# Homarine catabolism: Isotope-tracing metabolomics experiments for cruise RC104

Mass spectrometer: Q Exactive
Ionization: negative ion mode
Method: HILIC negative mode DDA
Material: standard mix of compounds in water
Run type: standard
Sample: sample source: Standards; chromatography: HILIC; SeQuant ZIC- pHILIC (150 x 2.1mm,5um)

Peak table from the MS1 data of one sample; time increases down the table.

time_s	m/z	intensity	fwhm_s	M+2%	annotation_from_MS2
712	145.051	7.7e4	19	-
713	92.024	9.1e4	29	-
717	61.987	1.4e6	6	-
717	214.081	1.2e5	22	-
717	61.017	1.1e5	14	-
720	138.022	6.6e5	27	5
721	61.017	1.2e5	11	-
724	61.987	1.5e6	14	-
724	133.984	2.0e5	100	-
724	61.016	1.3e5	9	-
724	61.001	1.1e5	17	-
725	160.061	5.5e5	18	-
728	174.040	1.5e5	17	-
728	112.039	1.5e5	18	-
728	214.081	1.2e5	13	-
729	156.029	7.2e5	19	-
732	61.017	1.1e5	7	-
732	86.515	9.9e4	18	-
734	145.051	6.9e4	13	-
737	129.018	1.5e6	18	1
737	96.976	8.3e4	61	-
739	85.028	4.9e5	18	-
740	75.993	3.7e5	31	-
745	214.081	1.2e5	16	-
748	61.987	1.6e6	43	-
748	171.006	4.6e5	15	-	C3H8O6P-
748	75.993	3.9e5	6	-
748	106.942	7.1e4	5	-
752	302.534	1.1e5	14	-
753	606.075	2.6e5	16	-
754	61.017	1.0e5	6	-
755	61.017	1.7e5	5	-
755	214.081	1.2e5	7	-
756	167.996	7.6e5	16	5
756	83.024	4.3e5	15	-
756	92.024	1.3e5	11	-
756	65.013	8.7e4	9	-
756	68.013	8.6e4	6	-
756	122.035	8.0e4	9	-
758	74.993	2.7e6	181	-
758	61.017	1.0e5	11	-
759	61.001	1.3e5	17	-
759	61.115	9.4e4	11	-
760	212.054	9.0e4	12	-
761	214.081	1.3e5	10	-
763	168.990	7.1e4	17	-
764	75.993	3.7e5	20	-
764	96.968	3.3e5	23	-
764	237.055	7.5e4	20	-
768	212.094	9.7e4	10	-
769	341.109	3.7e5	15	-
771	90.970	1.9e6	128	-
771	122.024	1.0e5	26	-
772	61.017	1.8e5	6	-
772	221.972	1.3e5	22	-
776	75.993	3.8e5	31	-
777	76.990	4.6e5	230	-
777	212.054	9.0e4	20	-
778	61.995	1.6e6	5	-
778	214.081	1.2e5	15	-
780	243.018	5.8e5	31	-
781	61.017	9.8e4	20	-
782	212.094	9.3e4	15	-
783	61.987	1.3e6	9	-
784	136.051	8.6e4	17	-
787	61.995	1.5e6	5	-
787	229.012	2.2e5	19	-
790	106.040	1.4e6	16	-
790	61.987	1.3e6	7	-
790	109.040	4.0e5	15	-
790	107.035	3.9e5	6	-
790	132.056	2.3e5	16	-
790	91.029	2.1e5	16	-
790	120.056	1.1e5	15	-
790	148.051	9.9e4	15	-
790	121.051	8.1e4	6	-
791	259.022	3.4e5	18	-
792	61.000	1.1e5	12	-
796	61.001	1.1e5	15	-
797	61.017	1.5e5	8	-
797	141.000	7.5e4	50	-
803	214.081	1.3e5	17	-
808	565.048	2.5e5	16	-	Uridine diphosphate glucose, C15H24N2O17P2 [M-H]-
809	61.000	1.0e5	8	-
809	282.020	8.1e4	15	-
812	61.001	1.1e5	6	-
812	131.035	6.9e4	9	-
814	62.996	1.6e6	39	-
814	150.970	9.1e5	23	4
815	61.995	1.8e6	37	-
815	109.040	2.8e5	25	-
816	186.947	1.4e6	23	30
816	75.993	3.6e5	19	-
816	105.045	9.6e4	24	-
822	61.987	1.3e6	9	-
822	61.017	1.1e5	5	-
824	75.993	3.6e5	7	-
825	61.000	8.0e4	8	-
829	101.060	7.1e4	172	-
832	61.987	1.2e6	9	-
832	362.051	2.0e5	18	-
833	214.081	1.1e5	13	-
835	61.995	1.5e6	5	-
835	61.987	1.2e6	17	-
836	259.022	3.4e5	16	-
836	61.017	1.4e5	14	-
839	742.068	8.0e4	21	-
839	65.013	8.0e4	7	-
839	68.013	7.5e4	7	-
843	61.995	1.5e6	5	-
844	214.081	1.1e5	13	-
847	61.017	7.2e4	5	-
848	131.035	8.3e4	4	-
851	61.995	1.5e6	5	-
851	61.017	1.2e5	13	-
851	214.081	1.1e5	13	-
852	61.987	1.3e6	11	-
852	61.001	1.2e5	11	-
854	83.024	4.9e5	9	-
854	82.029	1.5e5	7	-
854	145.051	1.2e5	24	-
854	68.013	1.1e5	5	-
855	138.970	1.2e6	15	-
859	141.000	6.8e4	32	-
860	689.088	8.7e4	15	-
864	96.959	3.9e6	19	-
864	98.955	1.7e5	17	-
864	214.080	1.1e5	17	-
865	61.987	1.2e6	20	-
865	136.939	3.2e5	18	13
865	61.001	1.1e5	13	-
865	152.917	7.0e4	19	-
866	61.115	9.0e4	18	-
869	191.019	9.1e4	21	-	Citric acid, C6H8O7 [M-H]-
870	61.017	1.4e5	5	-
873	61.017	2.1e5	6	-
873	214.081	1.2e5	17	-
876	92.024	1.4e5	15	-
876	145.051	1.4e5	11	-
877	109.040	4.2e5	33	-
877	107.035	3.4e5	33	-
877	65.013	8.8e4	7	-
877	122.035	7.8e4	16	-
877	123.055	7.5e4	34	-
877	110.035	7.3e4	10	-
877	107.043	7.1e4	11	-
882	61.001	1.1e5	16	-
885	75.993	3.5e5	20	-
886	214.081	1.1e5	11	-
887	61.987	1.1e6	11	-
887	61.017	2.0e5	5	-
897	61.987	1.1e6	11	-
897	61.017	1.6e5	6	-
898	214.081	1.2e5	11	-
904	75.993	3.6e5	23	-
906	214.081	1.2e5	16	-
906	61.001	1.1e5	15	-
907	61.987	1.1e6	5	-
910	61.017	1.5e5	5	-
915	61.987	1.1e6	10	-
916	61.017	1.0e5	6	-
917	214.081	1.1e5	12	-
921	61.000	1.2e5	33	-
921	61.016	1.1e5	7	-
923	61.017	8.2e4	11	-
927	131.035	8.2e4	5	-
929	214.081	1.2e5	9	-
933	145.051	1.4e5	10	-
933	131.035	7.5e4	5	-
937	61.987	1.1e6	19	-
938	214.081	1.1e5	11	-
942	61.017	1.4e5	7	-
946	75.993	3.7e5	30	-
947	61.017	8.2e4	11	-
948	61.001	1.1e5	19	-
952	61.000	1.2e5	7	-
953	61.987	1.1e6	11	-
953	61.017	1.4e5	5	-
954	61.995	1.9e6	138	-
954	94.992	1.0e5	65	-
956	107.035	4.0e5	5	-
956	145.051	1.3e5	5	-
956	68.013	8.7e4	5	-
956	163.062	8.2e4	8	-
958	214.081	1.4e5	27	-
960	61.115	1.0e5	18	-
960	141.000	7.9e4	68	-
963	61.987	1.1e6	9	-
973	116.927	2.0e5	104	-
975	61.001	1.1e5	16	-
979	75.993	3.7e5	78	-
979	61.017	1.7e5	7	-
989	212.094	9.3e4	27	-
990	214.081	1.2e5	11	-
991	61.017	1.3e5	6	-
991	145.051	1.1e5	18	-
996	94.992	1.4e5	42	-
997	61.001	1.1e5	7	-
999	61.995	1.7e6	14	-
1001	214.081	1.1e5	11	-
